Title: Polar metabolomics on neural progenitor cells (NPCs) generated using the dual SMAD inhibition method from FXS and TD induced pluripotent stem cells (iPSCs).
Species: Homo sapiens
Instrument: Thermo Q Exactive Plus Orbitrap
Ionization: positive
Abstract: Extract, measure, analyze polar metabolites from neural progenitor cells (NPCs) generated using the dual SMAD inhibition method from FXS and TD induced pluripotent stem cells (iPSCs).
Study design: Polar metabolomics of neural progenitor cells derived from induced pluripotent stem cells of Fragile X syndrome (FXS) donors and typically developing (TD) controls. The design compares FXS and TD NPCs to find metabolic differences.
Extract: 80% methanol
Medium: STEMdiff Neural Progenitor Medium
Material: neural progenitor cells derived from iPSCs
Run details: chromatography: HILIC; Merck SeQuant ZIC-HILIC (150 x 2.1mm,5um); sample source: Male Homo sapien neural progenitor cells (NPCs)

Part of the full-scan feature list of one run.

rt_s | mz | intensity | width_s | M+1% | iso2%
509 | 77.022 | 3.8e5 | 11 | - | -
509 | 76.022 | 3.1e5 | 8 | - | -
509 | 122.081 | 2.5e5 | 16 | - | -
509 | 290.081 | 2.3e5 | 10 | - | -
509 | 228.232 | 2.0e5 | 23 | - | -
509 | 172.133 | 2.0e5 | 28 | - | -
509 | 124.041 | 1.7e5 | 14 | - | -
509 | 310.736 | 1.6e5 | 11 | - | -
509 | 480.208 | 1.5e5 | 11 | - | -
509 | 76.020 | 1.5e5 | 10 | - | -
509 | 301.187 | 1.5e5 | 16 | - | -
509 | 269.099 | 1.2e5 | 14 | - | -
509 | 161.111 | 1.1e5 | 8 | - | -
509 | 193.133 | 9.2e4 | 13 | - | -
511 | 659.139 | 6.3e5 | 13 | - | -
511 | 386.068 | 4.7e5 | 11 | - | -
511 | 519.179 | 4.4e5 | 11 | - | -
511 | 222.116 | 3.6e5 | 21 | - | -
511 | 291.064 | 3.4e5 | 8 | - | -
511 | 348.043 | 3.3e5 | 14 | - | -
511 | 334.106 | 3.1e5 | 8 | - | -
511 | 245.059 | 2.6e5 | 8 | - | -
511 | 653.123 | 1.9e5 | 10 | - | -
511 | 75.056 | 1.7e5 | 13 | - | -
511 | 220.133 | 1.4e5 | 11 | - | -
511 | 116.017 | 1.1e5 | 8 | - | -
511 | 149.060 | 1.1e5 | 6 | - | -
512 | 227.114 | 3.3e5 | 8 | - | -
512 | 407.269 | 3.2e5 | 21 | - | -
512 | 266.123 | 2.9e5 | 11 | - | -
512 | 112.087 | 2.5e5 | 38 | - | -
512 | 76.021 | 2.2e5 | 11 | - | -
512 | 116.107 | 2.2e5 | 51 | - | -
512 | 568.184 | 1.9e5 | 13 | - | -
512 | 101.060 | 1.9e5 | 11 | - | -
512 | 157.074 | 1.5e5 | 18 | - | -
512 | 137.082 | 1.2e5 | 11 | - | -
512 | 158.081 | 1.2e5 | 17 | - | -
513 | 333.177 | 4.9e5 | 8 | - | -
513 | 118.047 | 3.7e5 | 6 | - | -
513 | 118.053 | 3.6e5 | 11 | - | -
513 | 252.107 | 3.2e5 | 10 | - | -
513 | 332.078 | 2.8e5 | 14 | - | -
513 | 477.113 | 2.7e5 | 7 | - | -
513 | 154.017 | 2.5e5 | 10 | - | -
513 | 279.101 | 8.6e4 | 11 | - | -
515 | 384.114 | 2.6e5 | 7 | - | -
515 | 391.193 | 2.6e5 | 7 | - | -
515 | 117.440 | 2.5e5 | 6 | - | -
515 | 161.096 | 1.7e5 | 16 | - | -
516 | 72.056 | 5.9e5 | 13 | - | -
516 | 131.034 | 5.8e5 | 10 | - | -
516 | 317.083 | 4.6e5 | 7 | - | -
516 | 235.115 | 3.2e5 | 6 | - | -
516 | 118.687 | 2.4e5 | 10 | - | -
516 | 148.940 | 1.9e5 | 8 | - | -
516 | 147.189 | 1.9e5 | 7 | - | -
516 | 339.169 | 1.6e5 | 7 | - | -
518 | 73.040 | 5.9e5 | 8 | - | -
518 | 85.029 | 5.4e5 | 11 | - | -
518 | 250.093 | 4.4e5 | 18 | - | -
518 | 198.053 | 3.6e5 | 11 | - | -
519 | 263.049 | 4.7e5 | 31 | - | -
519 | 353.096 | 3.7e5 | 8 | - | -
520 | 449.087 | 3.1e5 | 18 | - | -
522 | 592.161 | 2.9e5 | 13 | - | -
522 | 71.073 | 2.3e5 | 10 | - | -
522 | 80.973 | 2.3e5 | 8 | - | -
523 | 572.187 | 6.2e5 | 11 | - | -
523 | 140.011 | 4.8e5 | 15 | - | -
523 | 166.026 | 4.4e5 | 15 | - | -
523 | 184.681 | 3.4e5 | 14 | - | -
523 | 470.143 | 2.8e5 | 13 | - | -
523 | 171.153 | 1.9e5 | 21 | - | -
525 | 469.657 | 3.9e5 | 11 | - | -
525 | 116.034 | 3.6e5 | 13 | - | -
525 | 91.784 | 2.7e5 | 11 | - | -
525 | 184.684 | 2.2e5 | 17 | - | -
526 | 81.045 | 2.7e5 | 140 | - | -
526 | 264.054 | 2.5e5 | 28 | - | -
526 | 98.060 | 2.4e5 | 17 | - | -
526 | 443.134 | 2.2e5 | 11 | - | -
527 | 405.095 | 3.1e5 | 13 | - | -
527 | 186.074 | 1.4e5 | 7 | - | -
529 | 184.151 | 5.8e5 | 13 | - | -
529 | 207.059 | 3.8e5 | 21 | - | -
529 | 74.024 | 2.9e5 | 10 | - | -
529 | 286.591 | 2.6e5 | 13 | - | -
530 | 339.080 | 2.0e5 | 7 | - | -
532 | 284.032 | 4.2e5 | 24 | - | -
532 | 184.110 | 2.5e5 | 14 | - | -
532 | 390.124 | 2.4e5 | 16 | - | -
532 | 308.579 | 2.2e5 | 4 | - | -
533 | 173.021 | 4.0e5 | 10 | - | -
533 | 378.069 | 3.5e5 | 7 | - | -
533 | 312.094 | 3.4e5 | 8 | - | -
533 | 302.064 | 2.1e5 | 7 | - | -
533 | 284.053 | 2.1e5 | 10 | - | -
533 | 234.077 | 1.8e5 | 7 | - | -
533 | 97.992 | 1.5e5 | 33 | - | -
533 | 218.149 | 1.4e5 | 7 | - | -
533 | 360.150 | 1.0e5 | 24 | - | -
535 | 330.073 | 6.0e5 | 11 | - | -
535 | 336.140 | 5.4e5 | 10 | - | -
535 | 358.122 | 3.9e5 | 8 | - | -
535 | 365.105 | 2.4e5 | 8 | - | -
535 | 244.165 | 1.8e5 | 11 | - | -
535 | 228.037 | 1.6e5 | 7 | - | -
536 | 101.108 | 2.9e5 | 8 | - | -
536 | 611.102 | 2.6e5 | 10 | - | -
536 | 246.156 | 1.7e5 | 6 | - | -
536 | 285.119 | 1.4e5 | 7 | - | -
536 | 133.061 | 1.2e5 | 17 | - | -
536 | 260.074 | 1.2e5 | 9 | - | -
536 | 633.085 | 8.6e4 | 7 | - | -
537 | 271.103 | 3.0e5 | 10 | - | -
537 | 306.075 | 9.1e4 | 16 | - | -
537 | 362.211 | 8.3e4 | 14 | - | -
539 | 292.103 | 2.7e5 | 10 | - | -
539 | 417.091 | 2.5e5 | 7 | - | -
539 | 238.092 | 2.3e5 | 10 | - | -
539 | 491.033 | 1.0e5 | 9 | - | -
539 | 312.002 | 9.5e4 | 14 | - | -
539 | 134.081 | 9.5e4 | 16 | - | -
539 | 118.069 | 8.0e4 | 6 | - | -
539 | 157.170 | 7.5e4 | 28 | - | -
539 | 124.112 | 7.0e4 | 14 | - | -
539 | 276.166 | 6.8e4 | 10 | - | -
539 | 170.129 | 6.2e4 | 14 | - | -
540 | 340.028 | 3.6e5 | 21 | - | -
540 | 470.144 | 3.5e5 | 9 | - | -
540 | 431.072 | 3.0e5 | 11 | - | -
540 | 308.064 | 2.6e5 | 9 | - | -
540 | 136.048 | 1.4e5 | 14 | - | -
540 | 237.996 | 1.4e5 | 16 | - | -
540 | 166.046 | 9.3e4 | 26 | - | -
540 | 213.094 | 8.4e4 | 18 | - | -
542 | 445.061 | 6.1e5 | 11 | - | -
542 | 112.051 | 4.1e5 | 18 | - | -
542 | 639.072 | 2.8e5 | 9 | - | -
542 | 325.043 | 2.3e5 | 11 | - | -
542 | 455.076 | 2.2e5 | 9 | - | -
542 | 275.039 | 1.9e5 | 11 | - | -
542 | 606.145 | 1.8e5 | 7 | - | -
542 | 656.096 | 1.5e5 | 9 | - | -
542 | 377.098 | 1.4e5 | 7 | - | -
542 | 133.105 | 6.6e4 | 19 | - | -
543 | 213.040 | 5.9e5 | 9 | - | -
543 | 634.114 | 5.7e5 | 7 | - | -
543 | 519.127 | 3.3e5 | 10 | - | -
543 | 483.046 | 3.1e5 | 10 | - | -
543 | 195.016 | 1.9e5 | 10 | - | -
543 | 343.112 | 1.4e5 | 6 | - | -
543 | 166.064 | 1.2e5 | 21 | - | -
543 | 124.076 | 8.1e4 | 14 | - | -
544 | 616.045 | 5.9e5 | 10 | - | -
544 | 625.115 | 2.4e5 | 11 | - | -
544 | 325.102 | 2.2e5 | 10 | - | -
544 | 97.029 | 1.8e5 | 10 | - | -
544 | 405.068 | 1.5e5 | 7 | - | -
544 | 249.999 | 1.2e5 | 16 | - | -
544 | 415.138 | 1.2e5 | 7 | - | -
544 | 184.037 | 1.1e5 | 7 | - | -
544 | 122.996 | 9.7e4 | 7 | - | -
544 | 286.237 | 9.3e4 | 10 | - | -
544 | 456.149 | 8.8e4 | 7 | - | -
544 | 273.119 | 8.6e4 | 14 | - | -
544 | 257.101 | 7.8e4 | 6 | - | -
544 | 408.272 | 7.3e4 | 183 | - | -
544 | 124.044 | 5.7e4 | 20 | - | -
546 | 415.122 | 2.8e5 | 9 | - | -
546 | 239.106 | 2.6e5 | 33 | - | -
546 | 172.072 | 2.5e5 | 14 | - | -
546 | 250.086 | 1.9e5 | 26 | - | -
546 | 190.107 | 1.7e5 | 236 | - | -
546 | 304.114 | 1.7e5 | 16 | - | -
546 | 267.174 | 1.3e5 | 33 | - | -
546 | 791.154 | 1.2e5 | 17 | - | -
546 | 91.030 | 1.1e5 | 96 | - | -
546 | 220.118 | 1.1e5 | 121 | - | -
546 | 257.153 | 1.0e5 | 21 | - | -
546 | 127.039 | 9.3e4 | 11 | - | -
546 | 155.107 | 8.4e4 | 26 | - | -
546 | 300.084 | 7.1e4 | 7 | - | -
546 | 129.055 | 6.7e4 | 76 | - | -
546 | 139.075 | 6.1e4 | 14 | - | -
547 | 168.066 | 4.6e5 | 10 | - | -
547 | 96.045 | 3.5e5 | 13 | - | -
547 | 310.087 | 3.5e5 | 31 | - | -
547 | 100.022 | 2.5e5 | 13 | - | -
547 | 187.079 | 2.5e5 | 10 | - | -
547 | 841.105 | 2.1e5 | 13 | - | -
547 | 149.060 | 1.7e5 | 88 | - | -
547 | 171.005 | 1.4e5 | 7 | - | -
547 | 397.145 | 1.0e5 | 9 | - | -
547 | 186.196 | 6.9e4 | 11 | - | -
547 | 140.071 | 6.0e4 | 10 | - | -
547 | 164.082 | 5.7e4 | 6 | - | -
547 | 106.087 | 5.2e4 | 11 | - | -
547 | 572.067 | 5.1e4 | 10 | - | -
549 | 324.059 | 6.4e5 | 10 | - | -
549 | 260.053 | 4.9e5 | 10 | - | -
549 | 126.055 | 3.9e5 | 14 | - | -
549 | 139.018 | 2.3e5 | 40 | - | -
549 | 239.031 | 1.6e5 | 9 | - | -
549 | 125.038 | 1.6e5 | 43 | - | -
549 | 82.014 | 1.1e5 | 31 | - | -
549 | 498.219 | 1.0e5 | 11 | - | -
549 | 398.232 | 9.8e4 | 117 | - | -
549 | 248.982 | 9.5e4 | 9 | - | -
549 | 111.044 | 5.2e4 | 13 | - | -
549 | 141.091 | 5.1e4 | 9 | - | -
550 | 615.155 | 3.3e5 | 10 | 23 | -
550 | 653.146 | 1.7e5 | 13 | - | -
550 | 404.023 | 1.3e5 | 7 | - | -
550 | 646.044 | 1.1e5 | 9 | - | -
550 | 274.092 | 9.0e4 | 9 | - | -
550 | 165.068 | 7.3e4 | 14 | - | -
550 | 376.053 | 6.9e4 | 6 | - | -
550 | 561.197 | 6.5e4 | 7 | - | -
550 | 103.087 | 6.5e4 | 13 | - | -
550 | 214.253 | 5.5e4 | 159 | - | -
550 | 152.107 | 5.4e4 | 20 | - | -
550 | 186.008 | 5.1e4 | 14 | - | -
552 | 276.119 | 3.6e5 | 20 | - | -
552 | 652.053 | 2.6e5 | 9 | - | -
552 | 107.061 | 2.0e5 | 27 | - | -
552 | 388.181 | 1.8e5 | 14 | - | -
552 | 304.100 | 1.5e5 | 10 | - | -
552 | 211.084 | 1.3e5 | 13 | - | -
552 | 426.991 | 1.1e5 | 13 | - | -
552 | 282.035 | 8.9e4 | 10 | - | -
552 | 223.119 | 7.9e4 | 19 | - | -
552 | 123.081 | 6.0e4 | 21 | - | -
552 | 223.173 | 5.4e4 | 11 | - | -
552 | 187.108 | 4.5e4 | 54 | - | -
553 | 262.103 | 2.8e5 | 30 | - | -
553 | 407.269 | 2.7e5 | 41 | - | -
553 | 214.969 | 1.3e5 | 7 | - | -
553 | 215.154 | 1.0e5 | 11 | - | -
553 | 428.275 | 8.4e4 | 26 | - | -
553 | 170.093 | 6.0e4 | 21 | - | -
554 | 128.954 | 8.6e4 | 11 | - | -
554 | 93.045 | 5.5e4 | 11 | - | -
554 | 156.150 | 4.8e4 | 36 | - | -
556 | 114.092 | 6.3e5 | 36 | - | -
556 | 191.066 | 4.5e5 | 14 | - | -
556 | 204.134 | 3.0e5 | 11 | - | -
556 | 365.105 | 2.4e5 | 11 | - | -
556 | 234.077 | 2.0e5 | 11 | - | -
556 | 205.082 | 1.9e5 | 16 | - | -
556 | 275.171 | 1.8e5 | 9 | - | -
556 | 346.047 | 1.7e5 | 7 | - | -
556 | 250.051 | 1.4e5 | 11 | - | -
556 | 190.993 | 1.2e5 | 6 | - | -
556 | 749.107 | 1.2e5 | 6 | - | -
556 | 414.161 | 1.1e5 | 9 | - | -
556 | 253.008 | 1.0e5 | 7 | - | -
556 | 137.046 | 8.0e4 | 9 | - | -
556 | 568.185 | 6.1e4 | 10 | - | -
556 | 151.087 | 5.6e4 | 9 | - | -
556 | 105.045 | 4.9e4 | 11 | - | -
557 | 185.990 | 3.3e5 | 9 | - | -
557 | 262.151 | 2.9e5 | 9 | - | -
557 | 89.108 | 2.3e5 | 10 | - | -
557 | 347.074 | 2.3e5 | 7 | - | -
557 | 364.994 | 2.0e5 | 6 | - | -
557 | 436.142 | 2.0e5 | 7 | - | -
557 | 347.167 | 1.8e5 | 7 | - | -
557 | 241.986 | 1.6e5 | 7 | - | -
557 | 218.150 | 1.4e5 | 7 | - | -
557 | 385.059 | 1.2e5 | 6 | - | -
557 | 312.178 | 1.1e5 | 7 | - | -
557 | 349.054 | 1.1e5 | 13 | - | -
557 | 284.171 | 1.0e5 | 7 | - | -
557 | 203.223 | 9.2e4 | 6 | - | -
557 | 133.097 | 5.8e4 | 11 | - | -
557 | 270.315 | 5.2e4 | 31 | - | -
557 | 105.070 | 5.1e4 | 46 | - | -
559 | 343.012 | 6.1e5 | 7 | - | -
559 | 220.004 | 5.5e5 | 10 | - | -
559 | 325.092 | 3.8e5 | 9 | - | -
559 | 327.009 | 3.1e5 | 10 | - | -
559 | 120.966 | 2.8e5 | 14 | - | -
559 | 205.035 | 2.3e5 | 13 | - | -
559 | 353.062 | 1.9e5 | 11 | - | -
559 | 179.982 | 1.7e5 | 13 | - | -
559 | 289.162 | 1.5e5 | 7 | - | -
559 | 205.022 | 1.5e5 | 7 | - | -
559 | 446.033 | 1.5e5 | 6 | - | -
559 | 246.049 | 1.2e5 | 7 | - | -
559 | 303.177 | 1.0e5 | 11 | - | -
559 | 468.029 | 9.1e4 | 6 | - | -
559 | 161.993 | 8.2e4 | 9 | - | -
559 | 157.074 | 7.4e4 | 13 | - | -
559 | 234.145 | 7.2e4 | 7 | - | -
559 | 499.117 | 6.4e4 | 10 | - | -
559 | 490.074 | 5.7e4 | 6 | - | -
559 | 201.964 | 5.4e4 | 9 | - | -
559 | 136.112 | 4.7e4 | 20 | - | -
559 | 106.087 | 4.7e4 | 16 | - | -
560 | 466.021 | 3.6e5 | 6 | - | -
560 | 232.140 | 3.0e5 | 9 | - | -
560 | 187.071 | 2.8e5 | 13 | - | -
560 | 488.002 | 1.5e5 | 6 | - | -
560 | 353.114 | 1.2e5 | 9 | - | -
560 | 175.119 | 7.2e4 | 11 | - | -
560 | 121.076 | 3.9e4 | 10 | - | -
562 | 446.046 | 3.8e5 | 9 | - | -
562 | 565.084 | 3.0e5 | 7 | - | -
562 | 589.029 | 2.7e5 | 7 | - | -
562 | 532.187 | 2.5e5 | 11 | 22 | -
562 | 444.960 | 1.7e5 | 7 | - | -
562 | 544.010 | 1.2e5 | 6 | - | -
562 | 730.048 | 1.1e5 | 6 | - | -
563 | 469.106 | 3.7e5 | 11 | 21 | -
563 | 422.978 | 3.6e5 | 7 | - | -
563 | 400.146 | 2.1e5 | 20 | - | -
563 | 687.006 | 1.3e5 | 6 | - | -
563 | 401.918 | 1.1e5 | 6 | - | -
563 | 283.967 | 6.1e4 | 13 | - | -
563 | 139.050 | 5.2e4 | 24 | - | -
564 | 545.987 | 6.0e5 | 7 | - | -
564 | 299.970 | 3.7e5 | 7 | - | -
564 | 567.969 | 1.2e5 | 6 | - | -
564 | 143.023 | 7.8e4 | 9 | - | -
564 | 308.109 | 6.0e4 | 33 | - | -
564 | 169.097 | 5.4e4 | 17 | - | -
564 | 137.065 | 4.5e4 | 11 | - | -
564 | 182.118 | 3.9e4 | 11 | - | -
566 | 379.936 | 4.5e5 | 14 | - | -
566 | 524.927 | 2.2e5 | 7 | - | -
566 | 642.878 | 8.3e4 | 7 | - | -
566 | 199.108 | 7.8e4 | 76 | - | -
566 | 562.912 | 7.4e4 | 6 | - | -
566 | 251.166 | 6.6e4 | 21 | - | -
566 | 168.077 | 5.3e4 | 37 | - | -
566 | 188.092 | 5.2e4 | 28 | - | -
566 | 226.180 | 5.1e4 | 10 | - | -
566 | 99.044 | 4.8e4 | 21 | - | -
566 | 182.093 | 4.3e4 | 14 | - | -
566 | 377.229 | 4.1e4 | 10 | - | -
567 | 144.982 | 2.9e5 | 48 | - | -
567 | 221.077 | 2.8e5 | 13 | - | -
567 | 217.082 | 1.8e5 | 11 | - | -
567 | 457.926 | 1.5e5 | 11 | - | -
567 | 142.021 | 9.9e4 | 14 | - | -
567 | 190.050 | 6.7e4 | 56 | - | -
567 | 236.149 | 5.7e4 | 41 | - | -
567 | 176.055 | 4.2e4 | 10 | - | -
567 | 100.022 | 3.8e4 | 7 | - | -
567 | 297.243 | 3.4e4 | 9 | - | -
569 | 138.055 | 4.7e5 | 16 | - | -
569 | 599.836 | 2.7e5 | 11 | - | -
569 | 235.092 | 2.5e5 | 14 | - | -
569 | 519.870 | 1.6e5 | 11 | - | -
569 | 146.980 | 1.3e5 | 21 | - | -
569 | 97.029 | 1.1e5 | 11 | - | -
569 | 679.801 | 7.4e4 | 6 | - | -
569 | 308.072 | 6.6e4 | 9 | - | -
569 | 259.957 | 5.3e4 | 11 | - | -
569 | 236.164 | 5.1e4 | 14 | - | -
569 | 400.901 | 4.5e4 | 7 | - | -
569 | 532.440 | 4.4e4 | 17 | - | -
570 | 481.885 | 4.2e5 | 13 | - | -
570 | 263.124 | 2.5e5 | 11 | - | -
570 | 288.084 | 8.4e4 | 7 | - | -
570 | 402.056 | 7.2e4 | 10 | - | -
570 | 107.071 | 6.5e4 | 58 | - | -
570 | 232.169 | 5.0e4 | 16 | - | -
570 | 196.961 | 4.9e4 | 6 | - | -
570 | 187.080 | 4.8e4 | 9 | - | -
570 | 469.203 | 4.2e4 | 10 | - | -
572 | 433.887 | 3.9e5 | 13 | - | -
572 | 357.934 | 2.8e5 | 26 | - | -
572 | 140.011 | 2.7e5 | 10 | - | -
572 | 248.087 | 2.6e5 | 13 | - | -
572 | 311.164 | 1.6e5 | 28 | 34 | -
572 | 573.820 | 1.5e5 | 13 | - | -
572 | 654.770 | 1.3e5 | 16 | - | -
572 | 353.920 | 1.1e5 | 20 | - | -
572 | 653.786 | 8.6e4 | 9 | - | -
572 | 395.877 | 8.3e4 | 11 | - | -
572 | 636.760 | 8.2e4 | 9 | - | -
572 | 164.115 | 7.8e4 | 47 | - | -
572 | 305.109 | 7.8e4 | 11 | - | -
572 | 110.027 | 6.8e4 | 11 | - | -
572 | 476.093 | 6.8e4 | 11 | - | -
572 | 205.086 | 6.6e4 | 21 | - | -
572 | 260.053 | 6.6e4 | 6 | - | -
572 | 701.784 | 6.2e4 | 6 | - | -
572 | 145.050 | 6.0e4 | 7 | - | -
572 | 150.027 | 5.8e4 | 31 | - | -
572 | 616.760 | 5.5e4 | 7 | - | -
572 | 359.931 | 5.1e4 | 11 | - | -
572 | 503.866 | 4.5e4 | 7 | - | -
573 | 209.059 | 3.6e5 | 17 | - | -
573 | 414.884 | 3.5e5 | 24 | - | -
573 | 106.050 | 2.1e5 | 18 | - | -
573 | 476.827 | 1.9e5 | 14 | - | -
